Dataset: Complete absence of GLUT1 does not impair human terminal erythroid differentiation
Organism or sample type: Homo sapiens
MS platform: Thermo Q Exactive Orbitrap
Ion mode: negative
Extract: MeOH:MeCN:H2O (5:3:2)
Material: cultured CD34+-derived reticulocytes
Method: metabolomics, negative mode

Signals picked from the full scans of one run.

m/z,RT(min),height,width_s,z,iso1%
157.0494,4.62,2.0e3,22,-,-
176.8579,4.62,1.9e3,6,-,-
180.8893,4.62,1.6e3,23,-,-
284.8670,4.62,1.6e3,18,-,-
227.1646,4.62,1.6e3,8,-,-
314.8854,4.62,1.6e3,5,-,-
330.8402,4.62,1.5e3,13,-,-
284.2675,4.62,1.4e3,13,-,-
278.1840,4.62,1.4e3,10,-,-
805.1051,4.62,1.4e3,10,-,-
157.9199,4.62,1.4e3,5,-,-
306.0764,4.62,1.3e3,3,-,-
194.8823,4.62,1.3e3,7,-,-
158.8919,4.63,1.2e4,8,-,-
212.8487,4.63,3.6e3,2,-,-
240.0636,4.63,2.5e3,4,-,-
92.0238,4.63,2.5e3,3,-,-
99.0071,4.63,2.3e3,3,-,-
127.0750,4.63,1.7e3,10,-,-
204.9030,4.63,1.4e3,13,-,-
143.0337,4.63,1.3e3,5,-,-
115.9192,4.64,1.9e4,23,-,-
75.0071,4.64,1.3e4,6,-,-
118.9254,4.64,8.2e3,11,-,-
116.0338,4.64,4.8e3,9,-,-
140.9847,4.64,4.2e3,3,-,-
82.0394,4.64,3.2e3,3,-,-
161.9124,4.64,2.8e3,5,-,-
72.0075,4.64,2.7e3,20,-,-
101.0592,4.64,2.6e3,3,-,-
99.0184,4.64,2.3e3,15,-,-
137.0342,4.64,2.1e3,17,-,-
96.0075,4.64,2.1e3,15,-,-
310.8774,4.64,1.9e3,17,-,-
125.0230,4.64,1.9e3,21,-,-
127.0386,4.64,1.9e3,22,-,-
151.8884,4.64,1.9e3,7,-,-
216.0541,4.64,1.7e3,5,-,-
141.0292,4.64,1.6e3,7,-,-
258.9208,4.64,1.4e3,9,-,-
210.9000,4.64,1.4e3,6,-,-
115.0498,4.64,1.3e3,6,-,-
116.9584,4.64,1.3e3,10,-,-
523.0798,4.65,1.6e3,4,-,-
527.9701,4.66,1.9e3,10,-,-
597.0984,4.66,1.5e3,6,-,-
803.1969,4.66,1.3e3,8,-,-
80.9152,4.67,5.3e3,2,-,-
78.9172,4.67,4.6e3,3,-,-
387.0971,4.67,1.5e3,21,-,-
163.0217,4.67,1.4e3,5,-,-
83.0486,4.68,1.4e3,12,-,-
118.9501,4.69,1.9e3,16,-,-
400.8676,4.69,1.8e3,20,-,-
99.0071,4.69,1.6e3,3,-,-
377.0037,4.69,1.6e3,5,-,-
179.8592,4.69,1.5e3,15,-,-
140.9768,4.69,1.4e3,12,-,-
350.8381,4.69,1.4e3,8,-,-
128.9791,4.69,1.3e3,5,-,-
346.0554,4.70,2.2e3,3,-,-
310.8775,4.70,1.5e3,4,-,-
378.9222,4.70,1.3e3,5,-,-
224.0318,4.71,2.0e3,13,-,-
402.9944,4.71,1.3e3,5,-,-
91.0276,4.71,1.6e3,9,-,-
747.1372,4.72,1.4e3,9,-,-
191.1068,4.74,1.3e3,15,-,-
140.9841,4.75,1.9e3,7,-,-
260.9057,4.75,1.8e3,13,-,-
184.8887,4.75,1.5e3,10,-,-
220.9356,4.75,1.5e3,6,-,-
509.1189,4.75,1.4e3,11,-,-
230.0453,4.75,1.3e3,5,-,-
158.8918,4.76,8.7e3,4,-,-
126.0546,4.76,1.4e3,5,-,-
286.9362,4.76,1.3e3,3,-,-
244.9627,4.77,1.9e3,13,-,-
182.8605,4.77,1.6e3,10,-,-
668.1417,4.77,1.6e3,4,-,-
317.8897,4.77,1.3e3,10,-,-
196.9031,4.78,3.3e3,4,-,-
817.1579,4.78,1.5e3,25,-,-
198.9307,4.78,1.4e3,6,-,-
314.8854,4.80,1.8e3,7,-,-
582.1404,4.80,1.4e3,4,-,-
298.0465,4.81,1.4e3,7,-,-
320.8613,4.82,1.4e3,6,-,-
118.9406,4.82,1.3e3,4,-,-
174.9544,4.82,1.3e3,4,-,-
207.8972,4.82,1.3e3,4,-,-
90.0082,4.83,1.7e3,8,-,-
804.1066,4.83,1.9e3,11,-,-
179.8592,4.83,1.7e3,7,-,-
176.8942,4.83,1.5e3,8,-,-
136.0502,4.83,1.3e3,6,-,-
85.0027,4.84,1.5e3,21,-,-
170.0448,4.84,1.3e3,9,-,-
184.9847,4.84,1.3e3,4,-,-
155.0005,4.85,2.3e3,5,-,-
